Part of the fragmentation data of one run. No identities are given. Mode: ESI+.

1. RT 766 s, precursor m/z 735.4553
mass/charge,Intensity
95.085,57
145.083,44
152.078,30
164.001,44
184.070,100
200.126,40
223.098,39
242.282,31
255.230,37
425.148,35
475.270,37
500.204,43
537.393,40
538.381,34
538.417,40
597.492,36
671.631,34
695.464,30
696.450,32
732.461,41
732.660,30
732.784,42

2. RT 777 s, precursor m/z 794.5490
mass/charge,Intensity
56.954,13
127.085,12
128.122,11
130.037,14
130.067,13
130.098,22
130.159,100
131.167,13
132.102,36
133.083,16
134.070,16
173.114,11
495.268,14
495.280,17
507.438,10
551.326,67
607.392,11
609.410,12
663.457,41
664.456,22
665.456,18
790.544,21

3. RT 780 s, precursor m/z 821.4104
mass/charge,Intensity
101.096,12
133.083,15
151.090,10
156.138,14
158.116,14
158.154,10
163.096,10
177.120,14
200.124,12
258.160,17
353.012,10
488.339,9
512.339,11
537.394,12
572.863,10
607.402,10
685.428,100
685.497,10
686.444,30
687.440,17
701.401,9
819.504,10

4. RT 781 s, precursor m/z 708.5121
mass/charge,Intensity
493.281,5
495.268,38
496.271,12
497.277,7
551.330,67
552.333,32
552.407,6
553.337,11
566.554,6
567.970,6
588.181,6
607.390,89
608.395,39
609.392,17
610.277,6
663.455,100
664.455,27
665.461,16
670.467,6
687.470,8
689.508,6
705.489,6

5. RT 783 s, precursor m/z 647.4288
mass/charge,Intensity
81.070,9
135.008,13
157.118,11
226.949,12
240.227,9
252.260,15
264.268,100
265.271,26
275.205,10
276.995,10
282.276,15
283.280,9
292.304,9
314.918,9
336.293,10
380.312,8
415.280,8
505.131,8
557.417,9
580.963,11
630.613,7
631.656,10

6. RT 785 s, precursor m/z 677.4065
mass/charge,Intensity
439.205,7
440.217,4
495.265,67
496.267,12
551.328,96
552.332,20
607.388,100
607.467,3
608.286,3
608.392,25
609.401,4
663.452,63
664.456,20
677.403,8

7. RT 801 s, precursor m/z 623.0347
mass/charge,Intensity
119.100,16
133.083,16
143.122,16
206.947,16
247.936,17
264.277,18
273.929,21
289.959,16
290.996,17
304.899,21
310.814,16
333.957,19
353.952,18
393.973,24
436.026,18
457.990,22
476.052,21
477.990,44
521.047,17
539.997,100
558.022,38
623.038,36

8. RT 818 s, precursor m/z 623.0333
mass/charge,Intensity
245.943,12
269.999,15
286.143,12
290.013,11
309.945,20
311.942,15
329.958,19
332.041,11
351.955,13
365.726,12
393.973,12
414.951,14
455.985,20
475.991,17
477.994,47
478.998,16
491.119,11
540.001,100
541.006,17
558.014,22
617.803,12
623.033,72

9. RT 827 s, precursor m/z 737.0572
mass/charge,Intensity
115.039,8
250.882,8
311.073,9
469.439,15
538.782,8
546.297,10
550.006,14
567.888,8
569.784,8
573.834,8
581.738,8
586.648,8
592.314,9
602.786,9
605.805,9
607.573,9
624.605,8
644.011,100
645.015,24
664.766,9
697.007,10
698.950,8

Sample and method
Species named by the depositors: Homo sapiens
Acquired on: maXis
Preparation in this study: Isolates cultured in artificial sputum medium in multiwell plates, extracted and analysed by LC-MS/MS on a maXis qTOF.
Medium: artificial sputum medium
Material: culture
Data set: CF Strains ASM Media
